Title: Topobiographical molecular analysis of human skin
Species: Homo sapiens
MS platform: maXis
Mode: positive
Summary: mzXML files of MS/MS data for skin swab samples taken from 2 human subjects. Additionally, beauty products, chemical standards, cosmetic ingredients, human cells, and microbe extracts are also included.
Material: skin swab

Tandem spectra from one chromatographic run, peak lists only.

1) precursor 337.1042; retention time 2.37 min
mz: [117.068, 129.103, 135.078, 150.047, 165.014, 172.021, 185.033, 209.073, 250.818, 254.053, 264.104, 290.056, 291.089, 295.198, 322.165, 322.251, 334.219, 337.103]
int: [2, 3, 2, 2, 3, 2, 3, 3, 3, 3, 3, 3, 3, 2, 3, 9, 3, 100]

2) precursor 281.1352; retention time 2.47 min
mz: [104.066, 120.084, 133.103, 135.078, 141.067, 162.884, 177.096, 197.054, 200.175, 216.170, 227.076, 235.040, 239.073, 242.076, 247.141, 252.095, 265.139, 281.133]
int: [13, 12, 14, 12, 12, 14, 14, 17, 13, 13, 16, 18, 14, 14, 15, 15, 59, 100]

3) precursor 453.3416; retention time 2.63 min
mz: [96.079, 114.091, 181.046, 208.183, 209.164, 210.089, 228.151, 265.138, 267.155, 269.936, 279.112, 287.084, 322.250, 385.076, 435.330, 436.333, 451.186, 453.341]
int: [4, 10, 3, 3, 10, 3, 2, 2, 8, 2, 3, 2, 2, 2, 14, 3, 2, 100]

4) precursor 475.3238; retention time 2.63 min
mz: [133.086, 177.115, 178.116, 221.136, 250.092, 265.140, 267.154, 277.117, 279.140, 307.080, 310.087, 391.103, 415.257, 441.119, 457.319, 459.280, 460.277, 475.325]
int: [4, 5, 2, 3, 2, 2, 3, 2, 2, 2, 2, 2, 2, 2, 2, 12, 7, 100]

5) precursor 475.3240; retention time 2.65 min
mz: [132.102, 133.086, 171.084, 199.073, 212.085, 225.097, 261.130, 279.143, 297.150, 310.182, 329.107, 363.178, 385.104, 386.658, 415.248, 459.276, 461.282, 475.325]
int: [2, 6, 2, 2, 2, 2, 2, 4, 6, 3, 2, 2, 2, 2, 2, 14, 2, 100]

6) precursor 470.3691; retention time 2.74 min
mz: [96.079, 113.107, 114.091, 151.035, 158.073, 181.048, 191.079, 192.082, 209.161, 227.175, 355.074, 389.171, 441.110, 448.120, 451.159, 453.340, 454.344, 467.242]
int: [8, 6, 20, 14, 5, 9, 8, 7, 14, 11, 5, 6, 6, 5, 9, 100, 33, 6]

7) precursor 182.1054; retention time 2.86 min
mz: [107.069, 149.097, 153.053, 163.132, 164.135, 182.105]
int: [15, 3, 3, 100, 19, 29]

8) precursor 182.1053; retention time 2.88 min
mz: [101.094, 107.070, 108.073, 154.072, 163.028, 163.132, 164.135, 182.106]
int: [5, 15, 3, 5, 4, 100, 14, 34]

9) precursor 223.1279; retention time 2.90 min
mz: [107.083, 111.078, 139.049, 145.015, 151.072, 152.979, 163.132, 164.132, 167.108, 193.076, 201.079, 207.099, 207.141, 213.054, 214.120, 221.076, 221.115, 223.129]
int: [8, 8, 11, 14, 9, 8, 45, 9, 14, 14, 12, 12, 9, 8, 25, 10, 13, 100]

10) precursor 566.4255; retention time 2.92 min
mz: [114.090, 209.162, 223.122, 227.055, 227.176, 228.157, 245.066, 267.156, 287.107, 305.137, 321.132, 321.165, 321.270, 322.241, 323.138, 341.098, 435.333, 566.425]
int: [20, 37, 6, 11, 5, 7, 6, 14, 6, 6, 6, 7, 7, 7, 5, 6, 7, 100]

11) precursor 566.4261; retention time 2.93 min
mz: [113.106, 114.091, 115.093, 209.046, 209.163, 226.193, 227.055, 227.173, 245.070, 263.079, 267.155, 319.105, 340.271, 341.238, 549.419, 563.237, 564.234, 566.427]
int: [12, 26, 6, 7, 29, 9, 8, 17, 6, 6, 15, 12, 7, 7, 6, 7, 12, 100]

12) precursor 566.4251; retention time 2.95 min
mz: [96.079, 113.106, 114.090, 209.164, 226.191, 227.173, 228.160, 267.155, 305.133, 307.151, 319.103, 322.247, 340.266, 366.140, 548.421, 563.231, 564.234, 566.426]
int: [6, 4, 17, 17, 5, 5, 5, 12, 3, 3, 4, 6, 3, 3, 5, 3, 6, 100]

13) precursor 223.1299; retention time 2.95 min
mz: [105.036, 112.086, 119.053, 119.077, 141.961, 169.973, 171.034, 179.973, 189.089, 189.124, 191.146, 203.060, 207.097, 207.136, 210.147, 214.118, 221.063, 223.129]
int: [15, 9, 8, 8, 8, 8, 9, 8, 20, 8, 8, 8, 10, 9, 8, 8, 9, 100]

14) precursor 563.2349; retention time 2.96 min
mz: [113.105, 114.090, 209.163, 213.059, 223.127, 226.190, 227.060, 227.175, 228.159, 245.065, 248.101, 253.961, 265.113, 267.156, 322.247, 337.104, 341.264, 548.414]
int: [21, 100, 34, 15, 19, 30, 17, 28, 25, 18, 12, 12, 19, 23, 22, 19, 13, 41]

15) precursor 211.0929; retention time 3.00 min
mz: [91.051, 105.034, 106.043, 121.064, 122.070, 137.094, 147.044, 148.050, 149.058, 149.133, 151.111, 153.053, 177.052, 178.058, 181.085, 191.070, 209.080, 211.093]
int: [11, 11, 12, 14, 12, 11, 11, 11, 38, 12, 14, 27, 100, 18, 16, 46, 92, 53]

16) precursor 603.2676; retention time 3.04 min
mz: [209.047, 210.047, 227.058, 228.065, 245.069, 246.070, 247.075, 255.086, 263.078, 265.103, 347.120, 415.162, 416.166, 417.135, 417.173, 418.162, 433.173, 434.171]
int: [24, 5, 43, 7, 56, 5, 4, 3, 35, 3, 4, 100, 38, 3, 3, 5, 7, 3]

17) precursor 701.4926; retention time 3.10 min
mz: [105.032, 105.070, 115.057, 150.081, 163.071, 181.048, 233.101, 255.062, 264.152, 288.099, 328.688, 354.205, 357.156, 415.086, 461.170, 554.726, 688.651, 701.492]
int: [7, 5, 4, 5, 4, 10, 5, 4, 5, 5, 5, 5, 5, 8, 5, 5, 5, 100]

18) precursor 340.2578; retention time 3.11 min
mz: [105.033, 113.111, 114.091, 115.092, 163.074, 205.060, 209.166, 228.156, 267.153, 307.148, 317.061, 320.205, 321.163, 323.231, 331.251, 338.106, 338.200, 340.259]
int: [29, 6, 32, 9, 57, 6, 14, 7, 6, 8, 9, 6, 8, 6, 8, 28, 6, 100]

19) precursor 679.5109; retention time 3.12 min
mz: [114.089, 181.049, 226.181, 228.158, 321.109, 322.247, 335.140, 335.182, 337.102, 338.102, 341.196, 364.175, 365.134, 366.137, 367.141, 367.209, 407.442, 679.510]
int: [9, 9, 10, 9, 8, 13, 8, 10, 58, 19, 13, 10, 100, 30, 12, 12, 9, 57]

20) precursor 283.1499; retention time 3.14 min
mz: [107.081, 121.075, 134.072, 139.002, 164.058, 165.071, 171.097, 181.052, 193.064, 199.091, 205.131, 242.117, 242.275, 253.087, 256.018, 281.137, 281.174, 283.150]
int: [6, 6, 6, 5, 6, 6, 6, 6, 6, 10, 6, 6, 6, 8, 6, 10, 9, 100]

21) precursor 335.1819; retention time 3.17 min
mz: [99.042, 149.058, 150.062, 155.100, 163.094, 189.131, 196.100, 202.056, 205.994, 265.087, 276.121, 281.139, 289.142, 293.203, 317.177, 319.149, 333.181, 335.179]
int: [10, 22, 40, 10, 11, 10, 9, 10, 11, 11, 9, 10, 11, 10, 10, 10, 13, 100]

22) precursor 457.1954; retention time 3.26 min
mz: [123.045, 147.044, 151.039, 161.059, 189.053, 203.069, 245.115, 262.147, 288.122, 289.134, 301.092, 305.146, 373.164, 397.164, 427.135, 454.247, 455.192, 457.194]
int: [11, 15, 10, 10, 28, 9, 67, 25, 37, 14, 9, 38, 11, 24, 8, 9, 15, 100]

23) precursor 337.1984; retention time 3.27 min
mz: [96.076, 103.056, 161.130, 168.994, 186.116, 191.044, 217.077, 221.076, 236.073, 267.150, 270.079, 274.999, 306.077, 322.170, 325.883, 335.147, 335.177, 337.196]
int: [11, 12, 12, 11, 11, 12, 12, 12, 17, 12, 13, 16, 13, 12, 13, 16, 48, 100]

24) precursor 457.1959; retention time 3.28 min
mz: [123.043, 147.043, 151.036, 189.053, 217.080, 221.115, 239.102, 245.117, 246.120, 262.144, 288.121, 289.126, 305.148, 373.160, 397.161, 398.168, 454.285, 457.195]
int: [8, 10, 15, 16, 10, 13, 10, 53, 13, 33, 40, 12, 45, 12, 20, 9, 9, 100]

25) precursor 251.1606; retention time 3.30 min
mz: [125.096, 126.968, 132.088, 140.040, 148.129, 150.062, 158.078, 160.057, 163.039, 173.085, 173.116, 176.161, 191.138, 193.122, 209.062, 230.960, 249.148, 251.161]
int: [3, 3, 3, 3, 3, 3, 3, 3, 3, 4, 3, 3, 3, 3, 4, 4, 6, 100]

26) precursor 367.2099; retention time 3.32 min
mz: [96.047, 181.116, 186.124, 194.093, 195.097, 219.135, 243.094, 251.123, 251.165, 259.113, 291.151, 293.133, 307.153, 309.164, 349.201, 365.135, 365.190, 367.206]
int: [4, 4, 4, 3, 5, 3, 4, 21, 4, 4, 4, 9, 5, 16, 5, 100, 14, 59]

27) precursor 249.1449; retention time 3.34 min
mz: [97.100, 123.040, 123.077, 146.070, 147.076, 160.060, 161.059, 163.074, 184.047, 185.133, 187.113, 199.080, 205.122, 217.094, 231.075, 240.061, 243.055, 249.145]
int: [4, 4, 7, 6, 4, 5, 4, 4, 4, 5, 6, 5, 5, 4, 5, 5, 4, 100]

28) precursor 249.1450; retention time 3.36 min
mz: [97.974, 103.050, 130.074, 143.072, 144.056, 159.082, 169.054, 173.056, 175.114, 186.070, 202.092, 204.081, 209.075, 215.189, 230.049, 232.084, 247.131, 249.146]
int: [5, 5, 5, 5, 6, 5, 6, 6, 6, 5, 7, 7, 5, 6, 5, 7, 11, 100]

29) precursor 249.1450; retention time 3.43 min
mz: [113.963, 119.081, 122.030, 137.096, 147.114, 175.133, 176.081, 187.031, 191.088, 194.131, 214.076, 215.136, 219.109, 229.086, 232.125, 236.082, 243.120, 249.145]
int: [5, 8, 5, 5, 5, 5, 5, 5, 5, 4, 4, 5, 5, 5, 5, 4, 5, 100]

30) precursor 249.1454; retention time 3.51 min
mz: [78.995, 114.050, 123.111, 128.066, 139.072, 140.054, 143.060, 147.112, 167.069, 167.149, 178.076, 189.092, 211.063, 213.135, 231.105, 232.079, 247.083, 249.146]
int: [3, 4, 4, 3, 3, 3, 3, 3, 4, 3, 4, 3, 4, 4, 3, 3, 5, 100]
